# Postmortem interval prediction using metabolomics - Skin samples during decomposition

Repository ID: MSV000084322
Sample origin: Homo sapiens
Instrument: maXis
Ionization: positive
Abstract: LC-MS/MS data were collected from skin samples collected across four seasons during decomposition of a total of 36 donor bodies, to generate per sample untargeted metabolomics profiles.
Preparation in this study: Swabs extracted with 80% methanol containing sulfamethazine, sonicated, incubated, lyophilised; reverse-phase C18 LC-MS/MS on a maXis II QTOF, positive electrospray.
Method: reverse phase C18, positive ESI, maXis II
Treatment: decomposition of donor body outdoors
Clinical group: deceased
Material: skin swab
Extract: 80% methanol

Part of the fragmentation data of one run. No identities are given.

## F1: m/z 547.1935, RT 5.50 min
337.104 100%
338.109 21%
233.078 13%
545.354 4%
545.315 4%
338.035 3%

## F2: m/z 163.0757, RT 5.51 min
163.074 100%
105.033 60%

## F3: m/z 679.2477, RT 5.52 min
365.134 100%
337.103 60%
366.137 25%
338.107 15%
411.230 4%

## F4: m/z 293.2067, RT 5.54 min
293.209 100%
165.130 8%
277.215 6%
259.203 5%
291.211 5%
175.138 4%
235.200 4%
137.074 4%
177.143 3%
148.983 3%
169.106 3%
275.203 3%
253.218 2%
149.063 2%
175.080 2%
178.133 2%
151.063 2%
177.162 2%
93.070 2%
251.993 2%
139.122 2%
133.103 2%

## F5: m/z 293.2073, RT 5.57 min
293.204 100%
277.201 24%
141.076 18%
259.200 16%
175.119 14%
115.015 12%
235.204 12%
168.997 12%
91.047 12%
234.995 12%
177.132 11%
291.211 11%
273.230 11%
107.089 10%
276.247 10%
161.131 10%
202.121 9%
231.208 9%
248.217 6%
219.091 5%

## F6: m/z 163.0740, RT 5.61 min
163.074 100%
105.029 40%

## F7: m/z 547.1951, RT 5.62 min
337.103 100%
338.104 24%
233.079 17%
234.079 6%
335.195 5%
337.230 5%
179.136 5%
335.229 4%
545.303 4%
349.157 4%
213.108 3%
91.052 3%
545.372 3%
460.271 3%

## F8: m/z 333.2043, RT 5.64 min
149.061 100%
333.200 90%
297.234 16%
279.235 13%
150.048 9%
173.095 6%
175.105 6%
233.054 6%
315.183 6%
149.017 5%
247.086 5%
315.252 5%
109.080 5%
111.081 5%
105.074 5%
331.203 5%
171.044 4%
85.089 4%
219.134 4%
315.089 4%
197.051 4%
105.901 3%

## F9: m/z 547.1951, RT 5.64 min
337.106 100%
337.236 23%
233.080 17%
338.106 14%
337.044 10%
338.056 10%
545.363 10%
233.057 9%
338.231 8%
337.205 7%
335.217 7%
339.218 6%
545.168 5%
234.080 4%
234.061 4%
545.266 4%
211.128 3%
201.131 3%
305.164 3%
545.307 3%

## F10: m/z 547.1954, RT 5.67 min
337.104 100%
338.102 30%
233.078 28%
545.304 11%
545.362 10%
317.200 9%
528.361 9%
337.235 8%
251.156 7%
226.121 6%
347.208 6%
183.096 5%
451.194 5%
255.227 5%
337.982 5%
336.973 5%
83.086 5%
337.183 5%
182.059 5%
191.092 5%
251.204 4%
275.150 4%

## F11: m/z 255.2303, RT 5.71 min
237.216 100%
219.214 68%
255.229 57%
163.143 22%
139.107 22%
135.116 21%
115.074 20%
219.172 20%
220.212 18%
123.111 18%
171.129 17%
182.163 16%
97.065 15%
143.104 15%
163.073 14%
199.178 14%
185.129 13%
107.068 12%
153.131 12%
185.165 12%
157.119 11%
199.163 11%

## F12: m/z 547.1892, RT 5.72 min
337.103 100%
233.076 29%
338.101 20%
337.046 17%
545.304 5%
545.383 5%
234.076 5%
545.189 5%
261.106 4%
169.119 4%
101.052 4%
545.436 4%
256.246 4%
282.190 4%
255.223 4%
149.061 4%
358.122 4%
109.098 4%
262.161 4%
480.314 4%
163.077 4%
545.269 4%

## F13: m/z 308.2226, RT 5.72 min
207.099 100%
291.191 98%
291.282 84%
95.077 77%
177.129 66%
291.141 59%
290.215 59%
268.224 51%
273.195 51%
265.170 47%
263.190 45%
289.169 45%
292.222 45%
165.178 38%
192.125 38%
207.049 37%
207.133 35%
207.075 34%
164.101 33%
242.979 28%

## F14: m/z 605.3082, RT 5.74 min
337.103 100%
338.104 23%
365.136 11%
291.194 10%
333.202 6%
261.113 5%
337.238 5%

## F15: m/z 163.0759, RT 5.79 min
163.073 100%
105.018 20%
89.058 11%
120.072 4%

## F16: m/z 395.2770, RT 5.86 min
376.245 100%
213.188 84%
131.058 77%
121.106 76%
251.109 75%
393.301 73%
109.106 64%
362.264 63%
393.203 63%
92.056 57%
138.098 57%
276.173 57%
377.279 57%
249.172 56%
339.258 56%
299.259 55%
173.131 53%
304.120 52%
193.168 51%
207.166 51%
305.237 51%
253.185 50%

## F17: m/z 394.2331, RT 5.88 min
394.236 100%
279.233 21%
392.241 20%
279.190 14%
150.024 13%
376.170 12%
266.247 12%
203.080 12%
359.265 11%
160.076 11%
280.245 11%
321.280 11%
344.185 11%
131.070 10%
225.063 10%
130.130 9%
235.144 9%
377.233 9%
266.130 9%
207.126 9%
378.263 8%
266.165 8%

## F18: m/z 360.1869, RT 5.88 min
163.075 100%
220.197 16%
266.254 12%
105.034 12%
164.074 11%
199.168 11%
358.224 10%
163.027 10%
308.085 10%
263.067 10%
109.104 10%
215.125 10%
218.985 9%
122.100 8%
213.155 8%
150.091 8%
295.195 8%
295.234 8%
304.223 8%
342.194 7%
343.134 7%
343.040 7%

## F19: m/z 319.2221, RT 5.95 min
319.218 100%
317.196 19%
301.212 17%
317.145 15%
151.069 12%
311.036 12%
213.110 11%
303.174 11%
171.086 11%
317.111 10%
163.127 9%
250.202 9%
164.069 7%
231.094 6%
303.199 5%

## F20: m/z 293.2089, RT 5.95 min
189.112 100%
277.196 62%
276.189 54%
277.223 52%
291.180 51%
275.193 47%
291.278 43%
183.100 31%
99.069 27%
161.097 27%
186.110 27%
195.133 27%
125.099 27%
213.044 26%
257.148 26%
277.167 26%
269.192 23%
117.067 22%
205.121 22%
177.128 21%
95.055 21%
256.192 21%

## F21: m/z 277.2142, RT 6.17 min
277.213 100%
237.038 41%
231.218 32%
138.143 29%
259.208 28%
182.932 27%
165.116 25%
109.071 23%
150.142 17%
163.116 17%
222.162 17%
192.090 17%
189.126 15%
215.023 15%
255.122 15%
195.132 13%
241.170 12%
240.094 11%
259.175 11%
175.087 9%
174.932 8%
179.096 7%

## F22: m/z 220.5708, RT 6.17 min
105.034 100%
163.068 30%
197.012 23%
216.025 19%
105.011 18%
164.039 18%
160.094 17%
215.023 14%
93.074 11%
196.967 10%
203.175 6%
139.823 5%

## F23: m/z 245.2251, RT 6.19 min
245.222 100%
124.087 28%
189.154 14%
162.143 14%
95.079 13%
203.193 12%
119.083 11%
133.101 11%
147.113 9%
85.098 8%
151.151 8%
176.150 5%
175.153 4%

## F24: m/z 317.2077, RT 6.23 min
149.058 100%
317.207 94%
245.223 21%
105.035 17%
150.062 15%
160.989 10%
263.233 9%
189.161 8%
133.096 7%
149.023 7%
123.087 7%
173.092 7%
124.081 7%
264.263 7%
281.242 7%
95.049 7%
197.148 7%
221.199 6%
125.124 6%
181.976 6%
123.108 6%
179.174 6%

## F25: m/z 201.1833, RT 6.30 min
201.180 100%
103.075 44%
163.139 21%
89.051 17%
125.090 15%
134.059 14%
183.161 12%
89.035 12%
111.081 9%
135.113 8%
117.090 4%
185.102 3%

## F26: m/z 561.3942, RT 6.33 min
561.398 100%
227.131 19%
397.214 15%
415.227 15%
371.246 11%
541.329 10%
262.112 6%
372.250 6%
267.162 4%
171.101 4%
542.343 4%
261.110 4%
228.121 3%
125.092 3%
402.320 3%
398.208 3%
559.363 3%
163.076 3%
245.142 3%
209.128 3%
416.219 3%
265.142 3%

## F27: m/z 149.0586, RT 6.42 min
149.056 100%
105.027 14%
105.041 11%
104.920 10%
106.034 6%

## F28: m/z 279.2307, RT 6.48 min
279.227 100%
261.221 58%
233.228 40%
149.133 26%
95.083 23%
167.145 21%
135.115 20%
243.211 18%
163.151 16%
93.070 15%
234.230 13%
137.135 13%
97.103 12%
81.069 11%
107.085 11%
159.115 11%
121.099 10%
151.113 9%
123.118 8%
261.187 8%
109.099 8%
108.085 7%

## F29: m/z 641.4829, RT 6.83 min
177.109 100%
641.474 92%
325.204 82%
575.408 75%
325.164 51%
459.294 39%
227.133 38%
459.258 36%
639.441 33%
337.097 32%
133.079 27%
441.287 25%
132.096 24%
487.326 24%
184.070 24%
351.087 24%
525.304 23%
89.061 22%
283.173 22%
227.101 22%
301.106 21%
135.114 21%

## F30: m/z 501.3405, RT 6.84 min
501.347 100%
443.330 4%
184.131 2%
378.317 2%
319.221 2%
356.206 2%
238.241 2%
313.163 2%
215.147 1%
175.101 1%
279.038 1%
457.329 1%
278.243 1%
184.212 1%
268.138 1%
390.241 1%
261.070 1%
261.040 1%
499.294 1%
283.235 1%
481.313 1%
169.094 1%
